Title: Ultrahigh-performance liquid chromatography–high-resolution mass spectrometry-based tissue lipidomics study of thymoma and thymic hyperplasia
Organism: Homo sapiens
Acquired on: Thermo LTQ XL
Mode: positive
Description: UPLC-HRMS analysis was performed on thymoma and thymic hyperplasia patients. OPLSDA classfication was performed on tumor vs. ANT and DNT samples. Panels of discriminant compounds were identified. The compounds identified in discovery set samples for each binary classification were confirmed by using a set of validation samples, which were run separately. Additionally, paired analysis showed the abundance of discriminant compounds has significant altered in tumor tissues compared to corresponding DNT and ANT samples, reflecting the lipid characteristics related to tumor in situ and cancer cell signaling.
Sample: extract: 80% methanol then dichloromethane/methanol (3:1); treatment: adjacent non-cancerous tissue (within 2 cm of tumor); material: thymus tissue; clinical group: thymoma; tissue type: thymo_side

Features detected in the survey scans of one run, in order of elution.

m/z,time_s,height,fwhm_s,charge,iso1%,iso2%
902.698,1037,1.4e4,6,-,-,-
854.793,1037,1.2e4,5,-,-,-
928.860,1037,1.1e4,8,-,-,-
902.620,1037,1.0e4,6,3,121,-
902.659,1037,1.0e4,7,-,-,-
903.918,1037,9.9e3,6,1,83,-
617.902,1037,9.2e3,4,-,-,-
241.371,1037,7.4e3,11,-,-,-
603.478,1037,7.0e3,7,-,-,-
196.852,1038,3.2e4,4,-,-,-
858.789,1038,2.3e4,6,1,77,-
855.740,1038,2.1e4,7,1,71,-
198.727,1038,2.0e4,8,-,-,-
876.631,1038,1.1e4,8,3,128,-
934.854,1038,7.0e3,13,-,-,-
903.998,1038,6.2e3,5,-,-,-
903.779,1039,2.4e4,3,-,-,-
502.291,1039,2.2e4,7,1,29,-
832.774,1039,2.1e4,5,1,42,-
784.753,1039,7.5e3,8,-,-,-
884.804,1039,6.5e3,8,-,-,-
881.821,1040,1.6e4,9,-,-,-
886.818,1040,8.6e3,8,-,-,-
860.805,1042,1.7e4,6,1,71,-
724.525,1042,9.0e3,6,-,-,-
478.291,1043,1.0e4,5,1,29,-
888.833,1043,8.8e3,6,1,55,-
982.878,1043,8.5e3,10,1,80,-
808.773,1043,5.8e3,7,-,-,-
916.830,1044,6.5e4,8,1,58,-
944.860,1044,3.1e4,7,1,72,22
834.789,1044,1.5e4,9,1,38,23
896.769,1044,6.5e3,11,-,-,-
863.823,1044,5.3e3,7,-,-,-
167.154,1047,1.5e4,10,-,-,-
857.755,1047,1.2e4,7,1,57,-
880.795,1047,5.2e3,25,-,-,-
106.544,1050,1.1e4,5,-,-,-
984.891,1050,1.1e4,12,1,76,-
932.827,1050,8.2e3,9,-,-,-
933.898,1050,7.7e3,8,-,-,-
103.541,1051,2.7e4,8,-,-,-
925.759,1051,1.1e4,10,-,-,-
935.800,1051,5.9e3,9,1,87,-
103.876,1052,1.6e4,5,-,-,-
226.211,1052,7.4e3,7,2,40,-
429.098,1052,5.2e3,16,-,-,-
909.784,1053,3.7e4,9,1,56,21
883.770,1053,2.1e4,7,1,66,20
196.851,1053,1.2e4,7,-,-,-
961.897,1053,1.0e4,8,-,-,-
860.805,1054,1.6e4,7,-,-,-
932.900,1054,1.0e4,8,1,49,-
926.760,1054,8.2e3,8,-,-,-
886.819,1054,7.5e3,9,-,-,-
899.743,1054,6.8e3,7,1,42,-
878.776,1055,1.5e4,7,1,54,-
906.810,1055,1.0e4,9,-,-,-
752.555,1055,7.7e3,6,1,58,-
502.290,1056,1.5e4,6,1,28,-
196.853,1056,1.3e4,10,-,-,-
116.143,1057,6.2e4,21,-,-,-
888.836,1057,1.0e4,8,1,71,-
918.845,1059,3.7e4,8,1,61,-
862.819,1059,1.9e4,8,1,62,-
836.804,1059,1.6e4,7,1,54,-
890.850,1059,1.5e4,8,1,53,-
864.835,1059,1.2e4,7,1,52,-
972.892,1059,6.0e3,7,-,-,-
916.865,1059,5.6e3,7,1,86,-
892.831,1060,5.2e4,8,1,48,-
920.861,1060,4.0e4,7,1,51,14
946.876,1060,2.6e4,9,1,67,22
478.290,1060,5.0e3,7,-,-,-
100.986,1062,2.9e4,6,-,-,-
101.098,1062,1.7e4,5,-,-,-
885.785,1063,1.1e4,5,1,48,16
103.653,1065,1.7e4,4,-,-,-
145.169,1066,5.6e4,42,-,-,-
106.768,1066,1.0e4,5,-,-,-
103.764,1066,9.3e3,5,-,-,-
986.908,1067,2.4e4,8,1,68,22
937.816,1067,6.0e3,6,1,42,-
100.762,1068,3.7e4,6,-,-,-
103.877,1068,2.8e4,6,-,-,-
100.874,1068,2.1e4,6,-,-,-
103.988,1068,1.5e4,6,-,-,-
911.800,1068,8.7e3,8,1,60,20
